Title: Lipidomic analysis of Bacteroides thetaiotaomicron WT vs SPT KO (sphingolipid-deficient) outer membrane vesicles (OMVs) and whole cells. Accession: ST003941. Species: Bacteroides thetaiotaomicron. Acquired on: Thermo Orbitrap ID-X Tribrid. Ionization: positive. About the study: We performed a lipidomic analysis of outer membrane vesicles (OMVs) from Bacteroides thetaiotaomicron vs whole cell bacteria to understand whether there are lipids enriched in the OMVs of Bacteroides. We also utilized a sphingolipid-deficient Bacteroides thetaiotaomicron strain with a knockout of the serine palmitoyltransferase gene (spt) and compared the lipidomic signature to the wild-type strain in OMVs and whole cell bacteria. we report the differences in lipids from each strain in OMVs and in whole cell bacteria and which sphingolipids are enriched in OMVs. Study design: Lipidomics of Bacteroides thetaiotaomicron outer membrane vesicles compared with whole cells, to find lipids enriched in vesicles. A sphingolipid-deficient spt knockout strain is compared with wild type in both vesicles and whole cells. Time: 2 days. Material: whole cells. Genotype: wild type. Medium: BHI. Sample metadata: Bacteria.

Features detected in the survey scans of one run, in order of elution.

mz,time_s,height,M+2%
603.417,568,6.6e4,-
600.556,568,5.9e4,-
605.512,569,1.8e5,-
633.362,570,6.6e4,-
872.719,571,5.1e4,-
659.399,572,1.1e5,-
436.851,572,6.3e4,-
774.254,572,5.4e4,-
654.443,573,8.1e4,-
864.267,574,5.5e4,68
593.598,576,1.3e5,-
474.884,578,1.1e5,-
546.826,579,5.3e4,-
717.387,580,8.5e4,-
552.843,580,5.6e4,-
579.535,580,7.0e4,-
619.527,581,2.2e5,-
614.572,583,5.5e4,-
998.289,587,1.1e5,70
624.236,588,7.3e4,-
374.880,589,9.0e4,-
488.899,589,6.2e4,-
312.910,592,7.5e4,-
484.856,593,7.1e4,-
380.897,594,7.5e4,-
750.451,597,6.4e4,-
631.404,599,1.7e5,13
749.449,599,1.0e5,-
416.868,600,5.3e4,-
609.422,600,6.0e4,-
448.885,600,5.4e4,-
1232.936,602,5.8e4,49
938.286,603,6.7e4,63
848.272,603,5.9e4,54
298.894,603,1.1e5,-
607.566,603,1.1e5,-
642.603,604,8.7e4,-
647.381,608,6.9e4,-
534.326,609,8.8e4,-
1247.955,611,1.3e5,-
642.953,611,5.2e4,-
1072.308,611,1.0e5,82
1245.940,611,7.1e4,-
643.455,612,5.5e4,-
1246.951,612,1.7e5,-
334.865,614,8.6e4,-
538.828,614,5.7e4,-
650.463,618,7.5e4,-
1258.953,619,1.8e5,-
1282.949,619,5.8e4,33
1298.914,619,5.5e4,-
1260.967,620,3.4e5,31
1186.826,620,2.3e5,35
649.961,620,1.1e5,-
1191.781,620,8.6e4,-
698.255,621,2.2e5,35
1244.937,621,8.7e4,-
366.882,622,1.0e5,-
854.691,622,7.1e4,-
749.548,623,1.1e5,-
744.593,623,8.4e4,-
656.969,627,1.2e5,-
1272.968,628,2.0e5,-
1296.965,628,7.2e4,43
655.962,629,6.5e4,-
1012.305,629,5.2e4,83
922.291,629,5.9e4,68
648.954,629,8.3e4,-
402.853,631,7.2e4,-
1030.724,631,7.8e4,-
1046.689,631,6.3e4,-
771.679,631,6.7e4,-
868.706,632,1.9e5,16
791.496,633,1.8e5,-
793.496,633,6.3e4,-
1146.326,634,8.3e4,-
792.498,634,1.1e5,-
1147.327,634,9.9e4,62
731.438,634,6.5e4,-
1287.987,635,8.4e4,-
292.877,636,7.0e4,-
1288.998,636,2.2e5,37
1286.984,637,1.1e5,-
555.511,637,5.7e4,-
663.977,638,8.0e4,-
464.823,640,6.0e4,-
689.428,641,2.3e5,23
832.241,641,3.7e5,51
667.446,641,8.2e4,-
904.703,641,5.8e4,-
882.722,642,3.3e5,22
899.749,642,5.7e4,-
470.840,642,1.1e5,-
428.852,644,1.7e5,-
532.811,644,6.2e4,-
1189.858,645,5.9e4,-
805.512,647,5.7e4,-
864.700,648,1.5e5,-
877.683,648,3.5e5,24
872.728,648,2.3e5,30
